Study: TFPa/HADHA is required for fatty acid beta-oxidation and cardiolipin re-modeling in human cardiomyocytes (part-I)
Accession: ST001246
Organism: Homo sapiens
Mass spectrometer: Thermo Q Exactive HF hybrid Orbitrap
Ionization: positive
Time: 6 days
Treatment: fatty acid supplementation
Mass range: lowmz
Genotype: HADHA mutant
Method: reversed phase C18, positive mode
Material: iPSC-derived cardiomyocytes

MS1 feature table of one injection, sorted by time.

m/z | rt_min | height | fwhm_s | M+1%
299.2731 | 11.63 | 6.3e5 | 3 | -
1036.9248 | 11.63 | 5.6e5 | 5 | -
367.3360 | 11.63 | 4.5e5 | 4 | -
288.2764 | 11.63 | 2.2e5 | 5 | -
752.7254 | 11.63 | 6.4e5 | 6 | 70
159.1168 | 11.63 | 4.8e5 | 5 | -
371.3105 | 11.64 | 7.6e5 | 2 | -
304.2097 | 11.64 | 7.3e5 | 3 | -
934.9161 | 11.64 | 5.4e5 | 5 | -
908.9007 | 11.64 | 3.6e5 | 2 | -
891.8552 | 11.65 | 8.2e5 | 5 | -
869.7931 | 11.66 | 7.9e5 | 3 | 66
914.8520 | 11.66 | 4.9e5 | 3 | 61
916.8672 | 11.66 | 3.8e5 | 3 | -
940.8696 | 11.66 | 3.6e5 | 3 | 84
1037.9282 | 11.66 | 3.6e5 | 3 | -
210.0841 | 11.66 | 3.4e5 | 3 | -
350.2540 | 11.66 | 2.5e5 | 3 | -
948.9316 | 11.66 | 2.5e5 | 2 | -
776.7274 | 11.66 | 2.5e5 | 2 | -
843.7768 | 11.66 | 3.1e5 | 2 | -
746.6293 | 11.68 | 2.1e5 | 3 | -
196.1591 | 11.69 | 1.8e5 | 4 | -
217.9663 | 11.69 | 1.6e5 | 4 | -
218.9198 | 11.69 | 2.3e5 | 12 | -
1062.9409 | 11.69 | 2.0e5 | 3 | -
230.1401 | 11.70 | 2.4e5 | 18 | -
124.0870 | 11.71 | 3.3e5 | 26 | -
149.0161 | 11.71 | 3.1e5 | 4 | -
206.8938 | 11.71 | 2.6e5 | 7 | -
208.8911 | 11.71 | 2.2e5 | 4 | -
214.1447 | 11.71 | 1.7e5 | 4 | -
226.9512 | 11.71 | 5.0e5 | 16 | -
213.2324 | 11.71 | 2.2e5 | 7 | -
216.9227 | 11.72 | 6.2e5 | 15 | -
130.1533 | 11.72 | 2.7e5 | 4 | -
324.2167 | 11.73 | 1.3e6 | 26 | 25
383.3670 | 11.73 | 4.9e5 | 3 | 28
916.8685 | 11.73 | 4.6e5 | 4 | 73
214.0705 | 11.73 | 3.1e5 | 11 | -
921.8233 | 11.73 | 2.8e5 | 4 | 68
948.8417 | 11.73 | 2.3e5 | 3 | -
947.8386 | 11.73 | 2.3e5 | 4 | -
537.3945 | 11.73 | 1.7e5 | 7 | -
196.8651 | 11.73 | 1.6e5 | 3 | -
415.2726 | 11.73 | 1.6e5 | 6 | -
494.4114 | 11.73 | 1.6e5 | 2 | -
794.7969 | 11.74 | 5.0e5 | 4 | 68
942.8845 | 11.74 | 4.4e5 | 4 | -
198.1767 | 11.74 | 2.9e5 | 4 | -
194.1173 | 11.75 | 1.7e5 | 8 | -
237.0766 | 11.75 | 1.6e5 | 3 | -
130.1614 | 11.76 | 6.4e5 | 3 | -
943.8869 | 11.76 | 2.5e5 | 4 | -
214.9561 | 11.76 | 1.9e5 | 6 | -
213.2285 | 11.76 | 1.7e5 | 3 | -
214.1053 | 11.77 | 5.0e5 | 12 | -
1044.9875 | 11.78 | 1.8e5 | 3 | 90
186.0540 | 11.78 | 1.8e5 | 7 | -
986.9105 | 11.79 | 1.8e6 | 4 | 76
965.8508 | 11.79 | 8.8e5 | 5 | 77
939.8347 | 11.79 | 7.1e5 | 5 | 71
991.8662 | 11.79 | 6.1e5 | 4 | 66
1030.9726 | 11.79 | 3.7e5 | 4 | 66
913.8187 | 11.79 | 3.6e5 | 4 | 55
1004.9580 | 11.79 | 3.5e5 | 4 | 80
1056.9878 | 11.79 | 2.7e5 | 4 | -
214.1086 | 11.79 | 2.3e5 | 9 | -
1014.9319 | 11.79 | 2.2e5 | 6 | -
1018.9730 | 11.79 | 1.8e5 | 4 | 94
978.9404 | 11.79 | 1.8e5 | 3 | 75
908.8638 | 11.79 | 1.4e6 | 4 | 57
149.0302 | 11.79 | 3.4e5 | 11 | -
158.9640 | 11.79 | 1.8e5 | 9 | -
214.0672 | 11.80 | 1.6e5 | 3 | -
130.1532 | 11.82 | 2.7e5 | 3 | -
691.4179 | 11.82 | 2.2e5 | 3 | -
1012.9258 | 11.83 | 6.1e5 | 8 | 81
317.1147 | 11.83 | 5.1e5 | 20 | -
149.0163 | 11.83 | 3.6e5 | 8 | -
579.2926 | 11.83 | 3.4e5 | 14 | 42
279.1822 | 11.83 | 2.1e5 | 10 | -
217.9677 | 11.83 | 2.0e5 | 13 | -
429.2402 | 11.83 | 1.7e5 | 3 | -
533.4429 | 11.83 | 1.6e5 | 2 | -
324.1998 | 11.83 | 2.2e5 | 3 | -
315.2102 | 11.83 | 2.1e5 | 5 | -
359.0995 | 11.83 | 1.7e5 | 2 | -
515.4127 | 11.83 | 1.7e5 | 4 | -
210.3153 | 11.84 | 1.9e5 | 7 | -
436.3418 | 11.85 | 3.4e5 | 18 | -
214.9558 | 11.85 | 1.8e5 | 4 | -
1039.9442 | 11.86 | 4.5e5 | 5 | -
1038.9413 | 11.86 | 4.2e5 | 6 | -
1017.8799 | 11.86 | 2.5e5 | 3 | -
281.8427 | 11.86 | 2.2e5 | 3 | -
537.3945 | 11.86 | 2.3e5 | 4 | -
813.7662 | 11.86 | 1.8e5 | 3 | 72
196.1447 | 11.86 | 1.8e5 | 3 | -
314.7793 | 11.86 | 1.6e5 | 4 | -
210.3120 | 11.87 | 2.2e5 | 4 | -
808.8119 | 11.88 | 1.1e6 | 3 | 51
1064.9561 | 11.88 | 2.0e5 | 4 | -
751.5605 | 11.88 | 1.9e5 | 3 | -
149.0160 | 11.88 | 3.1e5 | 3 | -
130.1531 | 11.88 | 2.9e5 | 3 | -
214.1474 | 11.88 | 2.1e5 | 4 | -
892.8684 | 11.90 | 5.5e5 | 3 | 63
897.8239 | 11.90 | 3.8e5 | 3 | 54
247.1665 | 11.90 | 2.9e5 | 11 | -
593.5873 | 11.90 | 2.4e5 | 3 | -
871.8085 | 11.91 | 3.6e5 | 3 | 60
149.0302 | 11.91 | 3.1e5 | 6 | -
214.1087 | 11.91 | 2.4e5 | 4 | -
936.9300 | 11.91 | 2.3e5 | 3 | 57
189.0731 | 11.91 | 1.7e5 | 3 | -
962.9467 | 11.91 | 1.7e5 | 2 | -
565.5550 | 11.91 | 1.6e5 | 2 | -
866.8535 | 11.91 | 9.0e5 | 3 | 60
918.8837 | 11.92 | 2.3e5 | 5 | 78
752.7275 | 11.93 | 5.4e5 | 3 | 53
750.5585 | 11.93 | 3.6e5 | 4 | -
757.6828 | 11.93 | 2.0e5 | 3 | -
226.2168 | 11.93 | 1.7e5 | 3 | -
944.8984 | 11.93 | 1.7e5 | 6 | 88
130.1534 | 11.94 | 3.4e5 | 11 | -
970.9143 | 11.95 | 1.9e5 | 2 | -
822.8277 | 11.96 | 7.8e5 | 3 | 61
192.0735 | 11.96 | 2.7e5 | 7 | -
198.1767 | 11.96 | 2.6e5 | 7 | -
1014.9415 | 11.96 | 9.5e5 | 3 | 65
993.8807 | 11.96 | 4.0e5 | 4 | 63
1059.0027 | 11.96 | 2.1e5 | 3 | -
988.9261 | 11.97 | 1.5e6 | 4 | 72
1019.8955 | 11.97 | 2.1e5 | 4 | -
967.8648 | 11.97 | 2.6e5 | 3 | 74
214.0342 | 11.97 | 2.2e5 | 6 | -
214.9525 | 11.97 | 2.0e5 | 6 | -
237.0763 | 11.97 | 1.6e5 | 2 | -
142.9963 | 11.98 | 1.8e5 | 3 | -
962.9105 | 11.99 | 1.1e6 | 4 | 74
936.8946 | 11.99 | 4.5e5 | 3 | 71
214.0703 | 11.99 | 3.1e5 | 6 | -
130.1544 | 11.99 | 3.1e5 | 5 | -
1067.9718 | 12.00 | 2.3e5 | 3 | -
214.0668 | 12.00 | 1.6e5 | 3 | -
391.2990 | 12.02 | 1.7e5 | 13 | -
132.1382 | 12.02 | 1.1e6 | 18 | -
279.1734 | 12.02 | 6.4e5 | 22 | -
1040.9563 | 12.02 | 3.3e5 | 5 | 81
841.7960 | 12.02 | 2.4e5 | 2 | -
269.2261 | 12.02 | 2.2e5 | 9 | -
515.4122 | 12.02 | 1.6e5 | 4 | -
836.8427 | 12.03 | 2.1e6 | 3 | 59
130.1613 | 12.03 | 7.7e5 | 3 | -
435.3217 | 12.03 | 5.8e5 | 25 | -
663.4530 | 12.03 | 4.1e5 | 8 | 43
256.8205 | 12.03 | 3.7e5 | 23 | -
946.9150 | 12.03 | 3.0e5 | 2 | -
921.8996 | 12.03 | 2.7e5 | 2 | -
907.9224 | 12.03 | 1.8e5 | 3 | -
258.8181 | 12.03 | 1.7e5 | 4 | -
121.0284 | 12.04 | 5.5e5 | 27 | -
214.1086 | 12.04 | 3.0e5 | 12 | -
339.2362 | 12.04 | 2.8e5 | 3 | -
920.8978 | 12.04 | 2.7e5 | 2 | -
1092.9667 | 12.04 | 2.4e5 | 5 | -
254.8237 | 12.04 | 2.4e5 | 27 | -
196.1591 | 12.05 | 1.8e5 | 5 | -
190.0498 | 12.05 | 2.4e5 | 5 | -
894.8811 | 12.06 | 2.4e5 | 3 | -
214.1126 | 12.06 | 2.0e5 | 11 | -
130.1532 | 12.07 | 3.1e5 | 6 | -
210.0583 | 12.07 | 2.5e5 | 22 | -
214.9549 | 12.07 | 2.3e5 | 5 | -
138.0913 | 12.07 | 2.1e5 | 6 | -
314.7792 | 12.07 | 1.6e5 | 5 | -
1016.9573 | 12.07 | 5.7e5 | 3 | 95
1066.9524 | 12.07 | 5.3e5 | 5 | 90
1093.9708 | 12.07 | 2.8e5 | 5 | -
1118.9816 | 12.07 | 2.7e5 | 4 | 77
213.2296 | 12.07 | 2.6e5 | 4 | -
297.2900 | 12.07 | 2.3e5 | 4 | -
214.0657 | 12.07 | 2.2e5 | 5 | -
850.8591 | 12.08 | 1.2e6 | 2 | 63
990.9416 | 12.08 | 6.4e5 | 3 | 78
419.3153 | 12.08 | 4.2e5 | 13 | -
1042.9714 | 12.08 | 2.8e5 | 2 | 83
964.9256 | 12.08 | 2.6e5 | 1 | 69
415.2114 | 12.08 | 2.1e5 | 5 | -
196.1446 | 12.08 | 2.0e5 | 7 | -
158.0963 | 12.08 | 1.7e5 | 4 | -
450.3576 | 12.09 | 3.0e5 | 8 | -
131.1562 | 12.09 | 2.4e5 | 20 | -
226.2171 | 12.09 | 1.9e5 | 9 | -
198.8622 | 12.09 | 1.9e5 | 4 | -
280.1539 | 12.11 | 2.1e5 | 4 | -
177.1638 | 12.11 | 1.7e5 | 6 | -
371.3152 | 12.12 | 2.9e5 | 3 | -
494.4109 | 12.12 | 2.4e5 | 3 | -
283.8398 | 12.12 | 1.8e5 | 4 | -
764.5734 | 12.12 | 1.7e5 | 4 | -
189.0732 | 12.12 | 1.6e5 | 4 | -
864.8742 | 12.12 | 1.9e6 | 2 | 68
934.9511 | 12.12 | 1.9e5 | 3 | -
135.0838 | 12.14 | 6.8e5 | 40 | -
214.1018 | 12.14 | 1.3e6 | 39 | -
214.0800 | 12.15 | 1.4e6 | 43 | -
1094.9809 | 12.15 | 3.4e5 | 6 | 69
137.0710 | 12.16 | 2.0e5 | 6 | -
878.8901 | 12.17 | 1.2e6 | 2 | 65
130.1546 | 12.17 | 2.9e5 | 3 | -
533.4427 | 12.17 | 2.1e5 | 6 | -
146.1540 | 12.17 | 1.8e5 | 5 | -
210.3122 | 12.17 | 1.7e5 | 3 | -
371.1625 | 12.18 | 1.9e5 | 3 | -
515.4118 | 12.18 | 1.9e5 | 3 | -
125.1074 | 12.19 | 6.0e5 | 36 | -
339.2360 | 12.19 | 2.2e5 | 5 | -
158.1539 | 12.19 | 2.1e5 | 6 | -
393.2903 | 12.19 | 8.1e5 | 52 | -
892.9056 | 12.20 | 1.9e6 | 2 | 62
532.4393 | 12.20 | 6.1e5 | 26 | -
279.1771 | 12.21 | 6.7e5 | 60 | -
142.0040 | 12.21 | 2.8e5 | 11 | -
226.2118 | 12.21 | 1.7e5 | 19 | -
216.0944 | 12.22 | 9.3e5 | 70 | -
214.0992 | 12.22 | 8.7e5 | 5 | -
338.3415 | 12.22 | 6.3e5 | 39 | -
130.1534 | 12.22 | 4.4e5 | 7 | -
214.0321 | 12.22 | 2.4e5 | 9 | -
906.9225 | 12.23 | 9.0e5 | 2 | 57
331.2481 | 12.24 | 1.7e5 | 28 | -
219.0475 | 12.24 | 8.6e5 | 89 | -
149.0170 | 12.24 | 4.5e5 | 5 | -
920.9360 | 12.26 | 1.1e6 | 2 | 58
282.2794 | 12.26 | 1.9e5 | 16 | -
210.3118 | 12.26 | 1.9e5 | 5 | -
192.0735 | 12.27 | 4.5e5 | 15 | -
934.9520 | 12.27 | 3.6e5 | 2 | 80
501.4078 | 12.27 | 2.1e5 | 9 | -
315.2310 | 12.27 | 2.0e5 | 9 | -
515.4119 | 12.27 | 1.9e5 | 4 | -
238.2127 | 12.28 | 1.8e5 | 2 | -
184.1444 | 12.28 | 1.8e5 | 4 | -
181.1698 | 12.28 | 1.6e5 | 3 | -
144.1747 | 12.29 | 1.3e6 | 63 | -
158.1539 | 12.29 | 2.9e5 | 4 | -
213.2326 | 12.29 | 1.8e5 | 8 | -
282.1676 | 12.29 | 2.1e5 | 5 | -
367.3356 | 12.30 | 1.0e6 | 2 | 33
948.9676 | 12.30 | 4.6e5 | 2 | 74
1042.9894 | 12.30 | 3.3e5 | 2 | 92
279.1409 | 12.31 | 6.9e5 | 62 | -
420.3186 | 12.31 | 2.0e5 | 2 | -
217.9666 | 12.31 | 1.8e5 | 9 | -
357.1472 | 12.31 | 1.7e5 | 3 | -
1101.0087 | 12.31 | 8.7e5 | 2 | 95
135.0837 | 12.31 | 6.6e5 | 3 | -
160.0228 | 12.31 | 5.6e5 | 67 | -
196.1591 | 12.31 | 1.8e5 | 4 | -
301.1945 | 12.32 | 4.2e5 | 17 | -
135.1167 | 12.34 | 2.0e5 | 3 | -
1101.0663 | 12.34 | 5.9e5 | 2 | 89
676.6606 | 12.34 | 4.1e5 | 2 | -
161.1324 | 12.34 | 3.7e5 | 2 | -
1129.0976 | 12.35 | 2.2e6 | 2 | 82
1072.0167 | 12.35 | 5.9e5 | 2 | 58
243.2107 | 12.35 | 3.8e5 | 2 | -
1087.0481 | 12.35 | 3.5e5 | 2 | -
261.2463 | 12.35 | 2.7e5 | 2 | -
151.0304 | 12.35 | 2.2e5 | 5 | -
279.1450 | 12.36 | 7.4e5 | 5 | -
125.1074 | 12.36 | 6.4e5 | 22 | -
279.1358 | 12.36 | 2.5e5 | 3 | -
214.1462 | 12.36 | 3.8e5 | 4 | -
135.0837 | 12.38 | 6.8e5 | 3 | -
130.1623 | 12.39 | 1.2e6 | 2 | -
130.1531 | 12.39 | 4.0e5 | 3 | -
195.1857 | 12.39 | 2.2e5 | 4 | -
214.0336 | 12.39 | 2.2e5 | 6 | -
184.9858 | 12.39 | 2.0e5 | 3 | -
232.1195 | 12.39 | 1.1e6 | 101 | -
315.2103 | 12.39 | 3.1e5 | 10 | -
258.8179 | 12.39 | 2.6e5 | 2 | -
210.3136 | 12.39 | 2.2e5 | 18 | -
493.4081 | 12.40 | 1.2e6 | 43 | -
338.2326 | 12.40 | 1.1e6 | 60 | 27
415.2115 | 12.40 | 3.1e5 | 15 | -
432.2380 | 12.40 | 2.9e5 | 17 | -
501.4083 | 12.40 | 2.3e5 | 7 | -
351.9887 | 12.40 | 1.8e5 | 3 | -
213.1909 | 12.41 | 7.9e5 | 38 | -
465.3768 | 12.41 | 2.2e5 | 5 | -
138.1277 | 12.41 | 2.0e5 | 7 | -
382.2856 | 12.42 | 2.8e5 | 5 | -
464.3732 | 12.43 | 7.6e5 | 47 | -
130.1534 | 12.43 | 3.9e5 | 12 | -
602.5175 | 12.43 | 3.0e5 | 3 | -
213.2305 | 12.43 | 2.7e5 | 5 | -
494.4113 | 12.43 | 2.5e5 | 2 | -
167.1543 | 12.43 | 2.2e5 | 2 | -
506.4202 | 12.43 | 2.0e5 | 4 | -
408.3106 | 12.43 | 1.8e5 | 3 | -
265.1436 | 12.43 | 6.9e5 | 40 | -
145.1781 | 12.43 | 1.9e5 | 2 | -
195.1227 | 12.44 | 3.3e5 | 6 | -
218.0844 | 12.44 | 3.2e5 | 33 | -
237.0767 | 12.44 | 1.9e5 | 3 | -
130.1623 | 12.45 | 1.3e6 | 2 | -
214.1018 | 12.45 | 1.2e6 | 23 | -
214.0739 | 12.45 | 5.9e5 | 57 | -
130.1509 | 12.45 | 2.2e5 | 2 | -
324.1999 | 12.45 | 2.0e5 | 3 | -
283.2744 | 12.46 | 6.4e5 | 61 | -
226.2122 | 12.46 | 2.4e5 | 4 | -
217.9684 | 12.46 | 2.1e5 | 3 | -
142.1590 | 12.47 | 1.6e5 | 3 | -
239.2246 | 12.47 | 5.5e5 | 37 | -
144.1383 | 12.47 | 1.7e5 | 5 | -
135.0838 | 12.48 | 7.3e5 | 6 | -
212.1972 | 12.48 | 2.9e5 | 26 | -
214.9535 | 12.48 | 2.0e5 | 3 | -
283.8399 | 12.49 | 2.2e5 | 8 | -
223.8838 | 12.50 | 1.9e5 | 6 | -
136.1121 | 12.50 | 1.8e5 | 22 | -
135.0838 | 12.51 | 5.9e5 | 17 | -
281.8427 | 12.51 | 2.3e5 | 17 | -
279.1735 | 12.51 | 5.4e5 | 12 | -
130.1661 | 12.51 | 4.5e5 | 5 | -
359.0997 | 12.51 | 1.7e5 | 20 | -
196.8651 | 12.52 | 2.5e5 | 3 | -
214.0671 | 12.52 | 1.9e5 | 4 | -
139.1230 | 12.53 | 8.4e5 | 67 | -
130.1543 | 12.53 | 3.8e5 | 3 | -
241.2221 | 12.53 | 2.0e5 | 4 | -
339.3453 | 12.53 | 1.6e5 | 7 | -
167.0339 | 12.53 | 1.5e6 | 32 | -
266.1470 | 12.53 | 1.8e5 | 5 | -
372.7382 | 12.53 | 1.6e5 | 12 | -
159.0110 | 12.54 | 1.8e6 | 67 | -
369.3516 | 12.54 | 6.7e5 | 3 | 38
210.0841 | 12.54 | 4.8e5 | 13 | -
254.8238 | 12.54 | 3.0e5 | 18 | -
487.3929 | 12.54 | 1.8e5 | 3 | -
751.5616 | 12.54 | 1.7e5 | 8 | -
368.2701 | 12.55 | 5.7e5 | 43 | -
130.1536 | 12.55 | 3.9e5 | 14 | -
151.0303 | 12.56 | 2.0e5 | 10 | -
168.0371 | 12.56 | 1.8e5 | 3 | -
138.9065 | 12.56 | 1.7e5 | 10 | -
371.1626 | 12.56 | 1.7e5 | 3 | -
357.1473 | 12.56 | 2.1e5 | 6 | -
213.2285 | 12.56 | 2.0e5 | 7 | -
448.3504 | 12.56 | 1.6e5 | 4 | -
153.1386 | 12.57 | 3.5e5 | 50 | -
279.1358 | 12.57 | 3.0e5 | 16 | -
201.0582 | 12.58 | 2.8e5 | 9 | -
502.3161 | 12.58 | 2.6e5 | 6 | -
280.1537 | 12.58 | 2.0e5 | 8 | -
353.2518 | 12.59 | 5.3e5 | 55 | -
214.1088 | 12.59 | 3.5e5 | 15 | -
279.1877 | 12.59 | 1.9e5 | 4 | -
190.0499 | 12.59 | 1.8e5 | 4 | -
381.2969 | 12.59 | 1.6e5 | 9 | -
279.1822 | 12.60 | 2.6e5 | 6 | -
238.2125 | 12.60 | 1.7e5 | 6 | -
371.2405 | 12.61 | 3.3e5 | 5 | -
342.1915 | 12.61 | 2.1e5 | 6 | -
214.0775 | 12.62 | 1.5e6 | 121 | -
217.0885 | 12.62 | 1.1e6 | 89 | -
131.1562 | 12.62 | 3.2e5 | 16 | -
258.8179 | 12.62 | 2.2e5 | 5 | -
214.0669 | 12.62 | 2.2e5 | 6 | -
121.0284 | 12.63 | 6.4e5 | 29 | -
256.8205 | 12.63 | 4.1e5 | 12 | -
339.2362 | 12.63 | 2.4e5 | 4 | -
262.0505 | 12.63 | 2.1e5 | 12 | -
233.1122 | 12.64 | 4.5e5 | 24 | -
130.1544 | 12.64 | 3.7e5 | 6 | -
230.1016 | 12.64 | 1.8e5 | 5 | -
335.8686 | 12.64 | 2.5e5 | 3 | -
196.1447 | 12.64 | 1.8e5 | 12 | -
227.2063 | 12.65 | 6.9e5 | 37 | -
243.0194 | 12.65 | 3.1e5 | 14 | -
217.9661 | 12.65 | 1.9e5 | 4 | -
579.2925 | 12.65 | 2.6e5 | 5 | -
198.8623 | 12.65 | 2.6e5 | 9 | -
225.2092 | 12.66 | 2.1e6 | 39 | -
132.1383 | 12.66 | 1.7e6 | 41 | 10
323.1965 | 12.66 | 1.2e6 | 59 | 15
277.9104 | 12.66 | 5.7e5 | 14 | -
691.4180 | 12.66 | 1.8e5 | 7 | -
125.1074 | 12.67 | 6.7e5 | 10 | -
345.8974 | 12.67 | 3.1e5 | 6 | -
156.1131 | 12.68 | 2.1e6 | 12 | 10
208.8910 | 12.68 | 2.9e5 | 2 | -
206.8940 | 12.68 | 2.6e5 | 3 | -
274.8813 | 12.68 | 2.4e5 | 2 | -
216.9226 | 12.68 | 2.0e6 | 3 | -
